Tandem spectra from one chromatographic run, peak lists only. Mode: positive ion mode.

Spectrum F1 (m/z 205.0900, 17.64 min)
**Strong (> 50 %)** 149.133
**Medium (15–50 %)** 109.133; 135.043; 145.081; 163.169; 164.046
**Weak (≤ 15 %)** 117.098; 123.063; 159.080

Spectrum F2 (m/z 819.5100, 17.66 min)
**Strong (> 50 %)** 761.685
**Medium (15–50 %)** 721.712; 759.557; 761.083; 783.481; 801.681
**Weak (≤ 15 %)** 511.391; 689.515; 695.610; 734.309; 735.048; 776.419; 787.581; 802.790

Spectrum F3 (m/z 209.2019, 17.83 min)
**Strong (> 50 %)** 209.200
**Medium (15–50 %)** 149.073; 191.054
**Weak (≤ 15 %)** 109.111; 113.027; 121.156; 124.155; 135.133; 137.079; 151.155; 152.170; 167.117; 173.195; 192.125

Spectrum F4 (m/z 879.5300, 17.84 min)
**Strong (> 50 %)** 579.383
**Medium (15–50 %)** 613.272; 669.335
**Weak (≤ 15 %)** 313.122; 369.185; 391.226; 557.209; 823.471; 879.534

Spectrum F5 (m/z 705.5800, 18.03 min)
**Strong (> 50 %)** 184.074
**Medium (15–50 %)** 185.078
**Weak (≤ 15 %)** 186.078

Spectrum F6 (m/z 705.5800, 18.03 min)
**Strong (> 50 %)** 184.053
**Medium (15–50 %)** 185.047
**Weak (≤ 15 %)** 186.067; 686.656; 687.659

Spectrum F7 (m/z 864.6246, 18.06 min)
**Strong (> 50 %)** 806.593
**Medium (15–50 %)** 805.573; 846.745; 847.678; 864.629
**Weak (≤ 15 %)** 725.575; 726.698; 728.511; 766.543; 779.641; 826.518; 828.595; 832.642; 845.895

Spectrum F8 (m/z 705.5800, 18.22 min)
**Strong (> 50 %)** 184.074
**Medium (15–50 %)** 185.078
**Weak (≤ 15 %)** 186.078

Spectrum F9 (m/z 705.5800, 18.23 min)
**Strong (> 50 %)** 184.043
**Medium (15–50 %)** 185.072
**Weak (≤ 15 %)** 186.054; 686.700; 687.680; 705.582

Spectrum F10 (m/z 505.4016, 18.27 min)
**Strong (> 50 %)** 487.384; 496.985
**Medium (15–50 %)** 407.115; 445.520; 447.281; 488.296
**Weak (≤ 15 %)** 285.248; 355.095; 375.257; 417.314; 444.903; 446.516; 469.339; 486.758

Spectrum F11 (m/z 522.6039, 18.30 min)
**Strong (> 50 %)** 222.142
**Medium (15–50 %)** 190.109

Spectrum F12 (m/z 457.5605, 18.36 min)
**Strong (> 50 %)** 120.989
**Weak (≤ 15 %)** 439.252

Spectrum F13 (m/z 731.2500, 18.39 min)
**Strong (> 50 %)** 184.066; 682.204
**Medium (15–50 %)** 681.388
**Weak (≤ 15 %)** 185.035; 237.082; 712.601

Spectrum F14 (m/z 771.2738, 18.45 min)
**Strong (> 50 %)** 162.956; 184.074
**Medium (15–50 %)** 711.435
**Weak (≤ 15 %)** 115.070; 212.825; 328.983; 331.341; 550.495; 552.349; 556.907; 598.412; 613.079; 637.050; 712.436

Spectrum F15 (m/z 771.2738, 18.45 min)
**Strong (> 50 %)** 711.548; 712.519

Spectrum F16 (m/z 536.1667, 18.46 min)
**Strong (> 50 %)** 281.053; 299.063; 415.039
**Medium (15–50 %)** 149.046; 341.019; 344.978
**Weak (≤ 15 %)** 147.066; 167.056; 221.085; 223.065; 239.096; 326.967; 359.030

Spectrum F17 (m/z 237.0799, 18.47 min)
**Strong (> 50 %)** 219.248
**Medium (15–50 %)** 180.202
**Weak (≤ 15 %)** 152.169; 175.101; 177.185; 179.164; 191.057; 195.133; 201.169

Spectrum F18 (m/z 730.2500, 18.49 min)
**Strong (> 50 %)** 681.194
**Medium (15–50 %)** 184.080
**Weak (≤ 15 %)** 237.075

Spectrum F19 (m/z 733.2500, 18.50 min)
**Strong (> 50 %)** 184.048; 684.200
**Weak (≤ 15 %)** 185.025; 683.424

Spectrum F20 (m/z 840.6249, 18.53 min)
**Strong (> 50 %)** 782.697
**Medium (15–50 %)** 755.628
**Weak (≤ 15 %)** 478.430; 526.468; 655.739; 657.449; 780.667; 781.544; 804.584

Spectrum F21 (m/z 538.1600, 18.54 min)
**Strong (> 50 %)** 149.046; 281.053; 283.050; 299.063; 301.060; 417.037
**Medium (15–50 %)** 147.066; 151.042; 221.085; 282.053; 300.064; 343.017; 346.976; 416.040

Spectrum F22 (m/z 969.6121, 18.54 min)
**Strong (> 50 %)** 611.410
**Medium (15–50 %)** 311.260; 401.211; 612.414
**Weak (≤ 15 %)** 245.095; 281.248

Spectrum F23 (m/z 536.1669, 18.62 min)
**Strong (> 50 %)** 149.045; 281.052; 299.063; 415.038
**Medium (15–50 %)** 341.019; 344.978
**Weak (≤ 15 %)** 147.066; 167.056; 221.085; 223.065; 239.096; 326.967; 359.030

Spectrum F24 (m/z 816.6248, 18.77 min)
**Strong (> 50 %)** 758.732
**Medium (15–50 %)** 502.378; 799.740
**Weak (≤ 15 %)** 478.369; 674.935; 675.567; 756.641; 757.672; 780.698; 781.763; 784.552; 798.657

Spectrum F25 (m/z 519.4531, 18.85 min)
**Strong (> 50 %)** 429.410; 501.405
**Medium (15–50 %)** 263.316; 459.153; 461.273; 487.456; 502.362; 510.812
**Weak (≤ 15 %)** 283.247; 387.293; 443.251; 445.326; 483.549; 489.497

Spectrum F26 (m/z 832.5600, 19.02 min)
**Strong (> 50 %)** 544.320; 800.608
**Medium (15–50 %)** 184.088
**Weak (≤ 15 %)** 526.348

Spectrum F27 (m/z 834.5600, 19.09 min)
**Strong (> 50 %)** 544.398; 802.646
**Medium (15–50 %)** 184.096; 545.383; 546.397
**Weak (≤ 15 %)** 526.389; 801.727

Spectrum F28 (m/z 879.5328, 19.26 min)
**Strong (> 50 %)** 579.384; 613.272
**Medium (15–50 %)** 313.122; 369.185; 391.226; 557.209; 580.387; 669.335
**Weak (≤ 15 %)** 181.027; 614.276; 670.339

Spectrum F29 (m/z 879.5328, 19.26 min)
**Strong (> 50 %)** 579.478
**Medium (15–50 %)** 669.430; 823.550
**Weak (≤ 15 %)** 613.356

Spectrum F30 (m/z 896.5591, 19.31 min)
**Strong (> 50 %)** 879.527
**Weak (≤ 15 %)** 837.476

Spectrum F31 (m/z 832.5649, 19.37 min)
**Strong (> 50 %)** 544.390
**Medium (15–50 %)** 184.078; 772.620; 773.581; 800.616
**Weak (≤ 15 %)** 526.418

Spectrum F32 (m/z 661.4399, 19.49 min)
**Strong (> 50 %)** 549.315; 605.378
**Medium (15–50 %)** 493.252; 661.440

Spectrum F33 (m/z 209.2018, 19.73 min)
**Strong (> 50 %)** 209.204
**Medium (15–50 %)** 149.042; 152.129; 191.150
**Weak (≤ 15 %)** 100.102; 111.130; 135.107; 139.092; 151.099; 153.160; 163.165; 167.091; 181.159; 192.201

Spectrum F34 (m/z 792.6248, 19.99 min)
**Strong (> 50 %)** 184.074
**Medium (15–50 %)** 104.107; 478.330
**Weak (≤ 15 %)** 262.254; 479.337; 774.586

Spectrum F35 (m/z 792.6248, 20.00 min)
**Strong (> 50 %)** 734.678; 774.661
**Medium (15–50 %)** 478.387; 612.615; 651.536; 663.975; 733.643
**Weak (≤ 15 %)** 184.047; 262.316; 625.684; 664.707; 756.961

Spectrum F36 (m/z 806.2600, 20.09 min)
**Strong (> 50 %)** 237.080
**Medium (15–50 %)** 238.081; 239.077
**Weak (≤ 15 %)** 311.099

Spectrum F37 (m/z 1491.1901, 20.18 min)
**Strong (> 50 %)** 760.682; 943.721
**Medium (15–50 %)** 731.693
**Weak (≤ 15 %)** 774.714

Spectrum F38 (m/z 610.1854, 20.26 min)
**Strong (> 50 %)** 355.071
**Medium (15–50 %)** 149.045; 221.085; 281.052; 285.011; 299.063; 400.986
**Weak (≤ 15 %)** 147.066; 239.096; 267.000; 344.978; 415.039; 418.997

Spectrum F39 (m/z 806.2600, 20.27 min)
**Strong (> 50 %)** 237.080
**Medium (15–50 %)** 238.081; 239.077
**Weak (≤ 15 %)** 184.074; 264.270; 311.099

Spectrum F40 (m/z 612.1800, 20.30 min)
**Strong (> 50 %)** 355.071; 357.069
**Medium (15–50 %)** 149.045; 221.085; 223.082; 281.052; 285.011; 287.008; 356.072; 402.984
**Weak (≤ 15 %)** 283.050; 299.063; 301.060; 417.037

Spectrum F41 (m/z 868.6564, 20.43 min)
**Strong (> 50 %)** 146.982; 504.346; 526.326
**Medium (15–50 %)** 105.957; 112.889; 253.732; 292.222; 343.189; 457.687; 506.362; 604.738; 625.519; 724.506; 808.582

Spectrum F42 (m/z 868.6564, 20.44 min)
**Strong (> 50 %)** 810.676
**Weak (≤ 15 %)** 504.375; 526.405; 783.704; 808.570; 809.616

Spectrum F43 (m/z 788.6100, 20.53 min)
**Strong (> 50 %)** 184.030
**Medium (15–50 %)** 185.057
**Weak (≤ 15 %)** 186.053; 756.657; 788.600

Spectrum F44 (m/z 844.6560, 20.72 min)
**Strong (> 50 %)** 502.319; 786.672; 812.605
**Medium (15–50 %)** 184.008; 526.269; 703.631; 784.626; 785.603; 808.708; 826.419
**Weak (≤ 15 %)** 506.383; 527.305; 809.697; 827.412

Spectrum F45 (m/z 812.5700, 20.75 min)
**Strong (> 50 %)** 184.088; 522.395; 780.645
**Medium (15–50 %)** 523.384; 524.380
**Weak (≤ 15 %)** 504.379; 631.796; 752.603; 753.603; 779.740

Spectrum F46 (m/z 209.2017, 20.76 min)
**Strong (> 50 %)** 149.037; 152.163; 182.207; 191.060
**Medium (15–50 %)** 124.152; 139.152; 167.046; 192.220
**Weak (≤ 15 %)** 113.153; 121.092; 163.173; 168.008

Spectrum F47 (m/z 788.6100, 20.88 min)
**Strong (> 50 %)** 184.047
**Medium (15–50 %)** 185.048; 788.601
**Weak (≤ 15 %)** 186.061; 497.404; 498.464; 664.716; 729.583; 756.705; 771.652

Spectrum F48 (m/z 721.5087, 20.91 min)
**Strong (> 50 %)** 184.102; 636.604; 645.413; 648.387; 663.719; 665.380; 689.526; 703.744
**Medium (15–50 %)** 413.271; 550.387; 586.364; 631.559; 661.878; 685.524

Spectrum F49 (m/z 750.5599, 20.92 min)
**Strong (> 50 %)** 184.074
**Medium (15–50 %)** 185.078
**Weak (≤ 15 %)** 186.079

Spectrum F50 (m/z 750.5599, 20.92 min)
**Strong (> 50 %)** 184.063
**Medium (15–50 %)** 185.069; 625.616; 663.515
**Weak (≤ 15 %)** 186.139; 626.584

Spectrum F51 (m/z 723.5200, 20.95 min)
**Strong (> 50 %)** 663.482; 664.553
**Medium (15–50 %)** 599.693; 705.512
**Weak (≤ 15 %)** 607.487; 608.510; 706.674

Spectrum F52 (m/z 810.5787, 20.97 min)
**Strong (> 50 %)** 522.391
**Medium (15–50 %)** 184.069; 778.647
**Weak (≤ 15 %)** 504.398

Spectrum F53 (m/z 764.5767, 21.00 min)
**Strong (> 50 %)** 102.128
**Medium (15–50 %)** 184.074
**Weak (≤ 15 %)** 185.077

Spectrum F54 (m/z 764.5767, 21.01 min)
**Strong (> 50 %)** 184.120; 583.624; 663.587; 746.586
**Medium (15–50 %)** 185.125; 582.776; 584.666; 640.492; 704.198; 713.044; 745.937; 747.588; 748.459
**Weak (≤ 15 %)** 602.709

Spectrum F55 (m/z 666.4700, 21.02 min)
**Strong (> 50 %)** 497.274; 498.277; 553.337; 554.339
**Medium (15–50 %)** 496.272; 610.403
**Weak (≤ 15 %)** 440.208; 441.212; 442.213; 552.335; 609.400

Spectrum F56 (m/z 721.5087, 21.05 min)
**Strong (> 50 %)** 339.216; 379.333; 399.229; 546.455; 547.423; 553.462; 555.188; 574.596; 663.775; 685.537; 704.818
**Medium (15–50 %)** 515.458; 622.609; 703.780

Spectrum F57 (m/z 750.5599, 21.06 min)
**Strong (> 50 %)** 184.074
**Medium (15–50 %)** 185.078

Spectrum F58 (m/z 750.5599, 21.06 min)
**Strong (> 50 %)** 184.119
**Medium (15–50 %)** 185.018; 625.518; 626.599; 732.763
**Weak (≤ 15 %)** 609.778; 663.378; 692.738; 731.764; 736.436

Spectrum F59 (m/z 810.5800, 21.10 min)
**Strong (> 50 %)** 522.392
**Medium (15–50 %)** 184.059; 778.618
**Weak (≤ 15 %)** 504.384

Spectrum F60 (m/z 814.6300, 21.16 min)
**Strong (> 50 %)** 184.050
**Medium (15–50 %)** 185.075
**Weak (≤ 15 %)** 186.166; 755.684

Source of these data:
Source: Homo sapiens
Instrument: LTQ Velos ETD
Study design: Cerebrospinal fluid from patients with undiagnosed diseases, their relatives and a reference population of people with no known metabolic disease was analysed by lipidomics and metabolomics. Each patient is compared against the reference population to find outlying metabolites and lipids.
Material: cerebrospinal fluid
Clinical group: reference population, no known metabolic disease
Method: LC-MS/MS lipidomics, positive mode
Project: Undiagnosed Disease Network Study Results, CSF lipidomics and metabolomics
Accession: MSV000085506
